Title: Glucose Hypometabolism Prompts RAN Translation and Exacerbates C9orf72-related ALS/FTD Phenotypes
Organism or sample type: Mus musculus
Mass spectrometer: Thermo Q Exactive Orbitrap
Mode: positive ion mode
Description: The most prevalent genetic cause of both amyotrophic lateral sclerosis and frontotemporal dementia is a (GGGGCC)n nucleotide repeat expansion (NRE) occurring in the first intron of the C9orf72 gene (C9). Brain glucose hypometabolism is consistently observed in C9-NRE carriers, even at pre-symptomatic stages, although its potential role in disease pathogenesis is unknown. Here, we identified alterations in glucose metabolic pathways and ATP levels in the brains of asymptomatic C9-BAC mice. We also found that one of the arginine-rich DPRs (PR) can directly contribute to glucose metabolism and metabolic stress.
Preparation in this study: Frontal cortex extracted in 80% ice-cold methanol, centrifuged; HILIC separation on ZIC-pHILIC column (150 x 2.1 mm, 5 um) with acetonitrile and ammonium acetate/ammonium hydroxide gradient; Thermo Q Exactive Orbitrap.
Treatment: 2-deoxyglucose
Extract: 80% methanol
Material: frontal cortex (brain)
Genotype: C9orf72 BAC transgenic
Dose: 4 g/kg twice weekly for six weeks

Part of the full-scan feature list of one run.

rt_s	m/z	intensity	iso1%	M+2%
1040	264.010	5.9e4	-	-
1043	155.053	3.2e5	-	-
1043	146.165	4.6e4	-	-
1044	109.076	6.6e4	-	-
1044	227.085	5.4e4	-	-
1048	131.117	3.5e4	-	-
1049	100.075	2.3e5	-	-
1049	158.164	7.1e4	-	-
1049	452.879	4.7e4	-	-
1049	173.077	4.0e4	-	-
1049	163.127	3.7e4	-	-
1049	216.011	3.6e4	-	-
1051	88.075	2.8e5	-	-
1051	198.000	6.6e4	-	-
1051	163.126	3.8e4	-	-
1052	322.076	4.0e5	13	-
1052	74.060	3.2e5	-	-
1052	168.122	2.4e5	-	-
1052	344.057	1.8e5	-	-
1052	88.112	9.6e4	-	-
1052	366.039	4.1e4	-	-
1052	245.070	3.5e4	-	-
1670	71.085	2.4e5	-	-
1671	154.158	6.1e5	-	-
1671	82.052	1.9e5	-	-
1693	113.132	4.3e5	-	-
1693	161.082	4.0e5	-	-
1713	124.086	5.9e4	-	-
1747	124.086	4.3e4	7	-
1768	124.086	1.5e5	7	-
1768	123.079	5.5e4	-	-
